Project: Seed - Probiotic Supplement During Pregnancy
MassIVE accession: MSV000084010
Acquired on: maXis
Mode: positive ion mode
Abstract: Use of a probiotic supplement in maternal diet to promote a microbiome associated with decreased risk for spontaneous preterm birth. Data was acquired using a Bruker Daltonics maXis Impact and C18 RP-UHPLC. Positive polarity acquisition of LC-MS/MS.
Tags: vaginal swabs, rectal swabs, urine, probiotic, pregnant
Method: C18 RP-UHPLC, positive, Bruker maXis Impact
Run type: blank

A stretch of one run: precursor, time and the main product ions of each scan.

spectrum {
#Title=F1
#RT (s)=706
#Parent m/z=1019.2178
idx	m/z (Th)	relative abundance
1	686.798	0.03
2	687.139	0.05
3	687.475	0.04
4	783.883	0.04
5	784.205	0.02
6	784.536	0.02
7	1019.216	1.00
}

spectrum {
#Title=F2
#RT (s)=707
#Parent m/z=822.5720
idx	m/z (Th)	relative abundance
1	686.806	0.14
2	687.138	0.11
3	687.474	0.11
4	687.813	0.07
5	706.499	0.02
6	764.861	0.03
7	783.551	0.03
8	783.874	0.08
9	784.551	0.02
10	822.574	1.00
}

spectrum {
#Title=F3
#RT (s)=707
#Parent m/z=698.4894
idx	m/z (Th)	relative abundance
1	233.077	0.10
2	380.246	0.08
3	389.254	0.11
4	438.289	0.09
5	621.414	0.08
6	629.456	0.19
7	679.465	0.11
8	696.135	0.81
9	696.473	1.00
10	696.806	0.59
}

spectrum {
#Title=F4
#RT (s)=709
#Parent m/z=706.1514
idx	m/z (Th)	relative abundance
1	158.964	0.01
2	226.954	0.01
3	365.139	0.02
4	686.807	0.26
5	687.140	0.28
6	687.475	0.19
7	687.812	0.08
8	688.146	0.02
9	688.482	0.01
10	706.152	1.00
}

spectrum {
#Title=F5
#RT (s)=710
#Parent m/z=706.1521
idx	m/z (Th)	relative abundance
1	365.136	0.01
2	686.805	0.15
3	687.138	0.14
4	687.475	0.09
5	687.808	0.03
6	688.142	0.01
7	706.152	1.00
}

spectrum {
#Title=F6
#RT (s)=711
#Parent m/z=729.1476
idx	m/z (Th)	relative abundance
1	686.804	0.16
2	687.137	0.16
3	705.483	0.19
4	705.814	0.32
5	706.149	0.84
6	706.485	1.00
7	706.823	0.54
8	707.158	0.28
9	725.595	0.18
10	726.601	0.15
}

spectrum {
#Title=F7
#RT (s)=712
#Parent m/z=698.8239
idx	m/z (Th)	relative abundance
1	389.254	0.15
2	409.265	0.18
3	438.286	0.15
4	447.292	0.18
5	467.308	0.22
6	496.339	0.15
7	696.137	0.80
8	696.472	1.00
9	696.803	0.73
10	697.136	0.25
}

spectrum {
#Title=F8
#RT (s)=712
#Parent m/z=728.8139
idx	m/z (Th)	relative abundance
1	687.143	0.14
2	705.479	0.20
3	705.814	0.23
4	706.152	0.89
5	706.487	1.00
6	706.820	0.57
7	707.156	0.33
8	707.490	0.16
9	725.592	0.28
10	726.597	0.21
}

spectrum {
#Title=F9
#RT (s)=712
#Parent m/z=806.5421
idx	m/z (Th)	relative abundance
1	706.483	0.07
2	783.542	0.76
3	783.877	1.00
4	784.212	0.82
5	784.546	0.48
6	784.879	0.17
7	785.217	0.07
8	802.888	0.15
9	803.219	0.18
10	803.556	0.13
}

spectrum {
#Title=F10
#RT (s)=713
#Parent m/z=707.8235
idx	m/z (Th)	relative abundance
1	686.805	0.06
2	687.139	0.06
3	687.473	0.05
4	687.811	0.02
5	705.481	0.19
6	705.815	0.21
7	706.152	1.00
8	707.825	0.04
}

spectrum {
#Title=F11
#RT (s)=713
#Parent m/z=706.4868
idx	m/z (Th)	relative abundance
1	365.136	0.01
2	686.807	0.04
3	687.139	0.04
4	687.473	0.02
5	687.811	0.01
6	706.487	1.00
}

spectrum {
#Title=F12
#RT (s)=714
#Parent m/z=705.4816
idx	m/z (Th)	relative abundance
1	365.138	0.04
2	438.290	0.02
3	447.291	0.02
4	467.810	0.01
5	621.426	0.02
6	686.807	0.18
7	687.138	0.20
8	687.474	0.10
9	687.807	0.03
10	705.480	1.00
}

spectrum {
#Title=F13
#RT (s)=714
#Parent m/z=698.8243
idx	m/z (Th)	relative abundance
1	380.247	0.35
2	409.267	0.33
3	438.288	0.44
4	447.293	0.33
5	467.309	0.38
6	496.330	0.42
7	696.137	0.79
8	696.471	1.00
9	696.805	0.61
10	697.142	0.34
}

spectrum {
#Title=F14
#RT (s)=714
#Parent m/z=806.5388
idx	m/z (Th)	relative abundance
1	706.154	0.07
2	706.484	0.10
3	783.545	0.78
4	783.876	1.00
5	784.211	0.88
6	784.548	0.29
7	784.876	0.15
8	802.885	0.18
9	803.216	0.22
10	803.558	0.10
}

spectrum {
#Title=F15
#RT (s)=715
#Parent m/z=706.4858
idx	m/z (Th)	relative abundance
1	365.136	0.01
2	686.803	0.02
3	687.139	0.02
4	687.474	0.01
5	706.486	1.00
}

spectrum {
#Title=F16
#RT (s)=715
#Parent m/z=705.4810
idx	m/z (Th)	relative abundance
1	117.091	0.03
2	226.952	0.03
3	365.135	0.08
4	438.287	0.03
5	447.298	0.03
6	467.308	0.03
7	686.806	0.17
8	687.137	0.14
9	687.470	0.07
10	705.479	1.00
}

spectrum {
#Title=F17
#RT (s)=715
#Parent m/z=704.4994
idx	m/z (Th)	relative abundance
1	117.091	0.25
2	351.226	0.23
3	365.134	0.45
4	389.251	0.22
5	409.273	0.21
6	686.802	1.00
7	687.143	0.84
8	687.478	0.21
9	701.778	0.26
10	702.109	0.21
}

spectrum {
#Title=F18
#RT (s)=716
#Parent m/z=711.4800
idx	m/z (Th)	relative abundance
1	686.802	0.76
2	687.138	0.96
3	687.476	0.53
4	687.804	0.22
5	707.149	0.13
6	707.491	0.38
7	707.822	1.00
8	708.157	0.44
9	708.585	0.15
10	711.480	0.69
}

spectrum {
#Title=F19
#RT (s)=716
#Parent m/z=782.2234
idx	m/z (Th)	relative abundance
1	216.924	0.45
2	409.267	0.47
3	438.293	0.31
4	467.307	0.59
5	525.353	0.30
6	706.152	0.94
7	706.486	1.00
8	706.826	0.69
9	778.540	0.43
10	782.222	0.44
}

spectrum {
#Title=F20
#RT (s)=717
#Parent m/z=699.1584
idx	m/z (Th)	relative abundance
1	380.246	0.60
2	389.254	0.70
3	409.268	0.82
4	438.288	1.00
5	438.791	0.55
6	447.293	0.55
7	467.310	0.85
8	496.331	0.81
9	696.134	0.53
10	696.469	0.55
}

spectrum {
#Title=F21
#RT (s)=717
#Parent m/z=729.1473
idx	m/z (Th)	relative abundance
1	705.803	0.03
2	706.150	0.84
3	706.486	1.00
4	706.820	0.66
5	707.154	0.29
6	707.488	0.10
7	707.831	0.04
8	725.494	0.04
9	725.599	0.04
10	726.168	0.04
}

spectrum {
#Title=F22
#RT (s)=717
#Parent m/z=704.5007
idx	m/z (Th)	relative abundance
1	226.948	0.58
2	365.139	0.80
3	438.288	0.60
4	438.793	0.64
5	447.292	0.66
6	496.329	0.60
7	679.466	0.60
8	686.802	0.72
9	687.137	0.83
10	687.472	1.00
}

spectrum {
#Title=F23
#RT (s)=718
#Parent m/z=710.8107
idx	m/z (Th)	relative abundance
1	686.803	0.06
2	687.139	0.04
3	706.486	0.06
4	706.819	0.21
5	707.154	1.00
6	707.488	0.67
7	707.823	0.31
8	708.154	0.08
9	708.495	0.03
10	710.810	0.11
}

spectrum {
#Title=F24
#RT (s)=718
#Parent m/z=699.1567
idx	m/z (Th)	relative abundance
1	117.091	0.37
2	380.246	0.58
3	389.251	0.42
4	409.268	0.90
5	438.287	1.00
6	447.294	0.56
7	467.308	0.77
8	467.814	0.37
9	496.330	0.63
10	525.351	0.56
}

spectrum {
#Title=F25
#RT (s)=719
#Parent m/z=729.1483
idx	m/z (Th)	relative abundance
1	706.150	0.78
2	706.484	1.00
3	706.819	0.67
4	707.152	0.34
5	707.488	0.12
6	707.825	0.04
7	725.490	0.06
8	725.830	0.05
9	726.165	0.02
10	726.595	0.03
}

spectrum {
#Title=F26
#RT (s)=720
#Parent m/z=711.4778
idx	m/z (Th)	relative abundance
1	686.805	0.19
2	687.141	0.14
3	687.470	0.07
4	706.822	0.07
5	707.153	0.10
6	707.489	0.38
7	707.821	1.00
8	708.161	0.50
9	708.491	0.15
10	711.479	0.56
}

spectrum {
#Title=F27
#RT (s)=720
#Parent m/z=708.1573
idx	m/z (Th)	relative abundance
1	705.812	0.01
2	706.150	0.80
3	706.485	1.00
4	708.157	0.01
}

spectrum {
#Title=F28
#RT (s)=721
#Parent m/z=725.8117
idx	m/z (Th)	relative abundance
1	216.921	0.02
2	226.953	0.02
3	685.440	0.03
4	706.150	0.98
5	706.485	1.00
6	706.747	0.02
7	706.818	0.63
8	707.155	0.24
9	707.490	0.10
10	707.819	0.03
}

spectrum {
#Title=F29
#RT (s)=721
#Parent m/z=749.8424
idx	m/z (Th)	relative abundance
1	216.923	0.09
2	226.950	0.10
3	706.154	0.52
4	706.487	0.65
5	706.819	0.42
6	707.158	0.22
7	724.836	0.06
8	725.167	0.11
9	725.844	0.07
10	749.838	1.00
}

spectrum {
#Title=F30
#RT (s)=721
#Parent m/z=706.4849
idx	m/z (Th)	relative abundance
1	705.479	0.01
2	705.817	0.01
3	706.151	0.85
4	706.485	1.00
5	706.820	0.66
}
